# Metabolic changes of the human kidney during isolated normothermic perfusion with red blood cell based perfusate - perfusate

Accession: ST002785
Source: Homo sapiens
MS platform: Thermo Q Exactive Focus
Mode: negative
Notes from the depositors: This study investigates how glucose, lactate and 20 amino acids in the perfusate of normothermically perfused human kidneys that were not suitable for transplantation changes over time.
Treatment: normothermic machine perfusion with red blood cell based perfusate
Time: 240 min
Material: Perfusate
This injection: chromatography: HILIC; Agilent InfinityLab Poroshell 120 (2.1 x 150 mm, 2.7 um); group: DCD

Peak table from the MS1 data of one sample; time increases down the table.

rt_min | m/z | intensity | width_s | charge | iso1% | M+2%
12.59 | 307.002 | 7.1e4 | 10 | - | - | -
12.59 | 386.942 | 6.1e4 | 9 | - | - | -
12.59 | 279.066 | 4.5e4 | 5 | - | - | -
12.60 | 245.015 | 6.1e4 | 2 | - | - | -
12.60 | 656.995 | 2.2e5 | 11 | - | - | -
12.60 | 532.983 | 2.2e5 | 14 | - | - | -
12.60 | 488.891 | 2.0e5 | 18 | - | - | -
12.60 | 173.957 | 1.5e5 | 12 | - | - | -
12.60 | 570.894 | 1.5e5 | 10 | - | - | -
12.60 | 171.986 | 1.2e5 | 12 | - | - | -
12.60 | 368.910 | 9.1e4 | 17 | - | - | -
12.60 | 417.869 | 9.1e4 | 10 | - | - | -
12.60 | 510.025 | 7.7e4 | 6 | - | - | -
12.60 | 155.066 | 7.5e4 | 10 | - | - | -
12.60 | 556.943 | 6.8e4 | 3 | - | - | -
12.60 | 354.892 | 6.8e4 | 7 | - | - | -
12.60 | 344.319 | 5.6e4 | 2 | - | - | -
12.60 | 228.004 | 5.4e4 | 5 | - | - | -
12.60 | 474.941 | 5.0e4 | 5 | - | - | -
12.60 | 111.000 | 4.0e4 | 3 | - | - | -
12.61 | 248.997 | 1.8e5 | 19 | - | - | -
12.61 | 516.951 | 1.7e5 | 12 | - | - | -
12.61 | 88.040 | 1.6e5 | 16 | - | - | -
12.61 | 407.948 | 1.4e5 | 9 | - | - | -
12.61 | 233.155 | 1.2e5 | 10 | - | - | -
12.61 | 428.932 | 1.1e5 | 5 | - | - | -
12.61 | 598.954 | 1.1e5 | 13 | - | - | -
12.61 | 670.011 | 1.0e5 | 20 | - | - | -
12.61 | 347.020 | 1.0e5 | 13 | - | - | -
12.61 | 630.913 | 8.9e4 | 5 | - | - | -
12.61 | 201.412 | 8.3e4 | 6 | - | - | -
12.61 | 472.067 | 7.4e4 | 26 | - | - | -
12.61 | 378.927 | 7.2e4 | 3 | - | - | -
12.61 | 489.951 | 6.4e4 | 4 | - | - | -
12.61 | 94.990 | 5.6e4 | 9 | - | - | -
12.61 | 408.938 | 5.2e4 | 3 | - | - | -
12.61 | 624.835 | 8.6e4 | 16 | - | - | -
12.61 | 124.040 | 7.3e4 | 29 | - | - | -
12.61 | 142.245 | 6.5e4 | 3 | - | - | -
12.62 | 151.051 | 1.2e5 | 27 | - | - | -
12.62 | 548.936 | 6.5e4 | 2 | - | - | -
12.62 | 292.011 | 5.2e4 | 3 | - | - | -
12.62 | 788.837 | 4.6e4 | 3 | - | - | -
12.62 | 166.993 | 2.7e5 | 29 | - | - | -
12.62 | 149.072 | 1.2e5 | 45 | - | - | -
12.62 | 76.979 | 6.2e4 | 4 | - | - | -
12.62 | 499.873 | 6.0e4 | 15 | - | - | -
12.62 | 696.092 | 5.6e4 | 6 | - | - | -
12.62 | 97.027 | 5.4e4 | 22 | - | - | -
12.63 | 188.059 | 9.6e4 | 8 | - | - | -
12.63 | 478.841 | 6.2e4 | 17 | - | - | -
12.63 | 119.070 | 6.2e4 | 29 | - | - | -
12.63 | 241.217 | 4.9e4 | 4 | - | - | -
12.63 | 248.057 | 8.0e4 | 18 | - | - | -
12.63 | 281.248 | 6.7e4 | 4 | - | - | -
12.63 | 205.160 | 4.8e4 | 4 | - | - | -
12.63 | 581.877 | 4.2e4 | 2 | - | - | -
12.64 | 314.969 | 1.2e5 | 12 | - | - | -
12.64 | 450.914 | 6.2e4 | 12 | - | - | -
12.64 | 186.077 | 5.6e4 | 5 | - | - | -
12.64 | 451.983 | 5.4e4 | 4 | - | - | -
12.64 | 117.056 | 5.4e4 | 13 | - | - | -
12.64 | 174.894 | 2.1e5 | 13 | - | - | -
12.64 | 82.003 | 1.7e5 | 7 | - | - | -
12.64 | 222.931 | 8.5e4 | 12 | - | - | -
12.64 | 436.928 | 6.5e4 | 13 | - | - | -
12.64 | 224.165 | 4.9e4 | 7 | - | - | -
12.64 | 508.963 | 3.8e4 | 4 | - | - | -
12.65 | 196.864 | 9.0e4 | 11 | - | - | -
12.65 | 119.000 | 6.2e4 | 23 | - | - | -
12.65 | 430.849 | 5.0e4 | 2 | - | - | -
12.65 | 134.865 | 4.8e4 | 3 | - | - | -
12.65 | 376.907 | 4.5e4 | 2 | - | - | -
12.65 | 183.013 | 2.2e5 | 23 | - | - | -
12.65 | 248.960 | 1.1e5 | 17 | - | - | -
12.65 | 446.880 | 1.1e5 | 13 | - | - | -
12.65 | 362.898 | 8.5e4 | 12 | - | - | -
12.65 | 366.946 | 8.3e4 | 4 | - | - | -
12.65 | 278.816 | 5.0e4 | 14 | - | - | -
12.65 | 378.900 | 4.4e4 | 3 | - | - | -
12.65 | 118.969 | 4.3e4 | 12 | - | - | -
12.66 | 164.978 | 1.7e5 | 35 | - | - | -
12.66 | 140.982 | 1.4e5 | 4 | - | - | -
12.66 | 370.077 | 9.5e4 | 32 | - | - | -
12.66 | 177.983 | 7.9e4 | 14 | - | - | -
12.66 | 134.973 | 7.0e4 | 8 | - | - | -
12.66 | 480.903 | 6.9e4 | 3 | - | - | -
12.66 | 280.968 | 6.9e4 | 6 | - | - | -
12.66 | 462.880 | 6.4e4 | 8 | - | - | -
12.66 | 135.045 | 5.3e4 | 4 | - | - | -
12.66 | 293.175 | 5.2e4 | 2 | - | - | -
12.66 | 279.065 | 4.9e4 | 12 | - | - | -
12.66 | 311.086 | 4.6e4 | 18 | - | - | -
12.67 | 412.966 | 1.3e5 | 16 | - | - | -
12.67 | 286.908 | 1.0e5 | 18 | - | - | -
12.67 | 342.895 | 8.9e4 | 12 | - | - | -
12.67 | 143.071 | 7.8e4 | 3 | - | - | -
12.67 | 418.893 | 6.0e4 | 4 | - | - | -
12.67 | 337.925 | 4.9e4 | 4 | - | - | -
12.67 | 248.987 | 2.5e5 | 32 | - | - | -
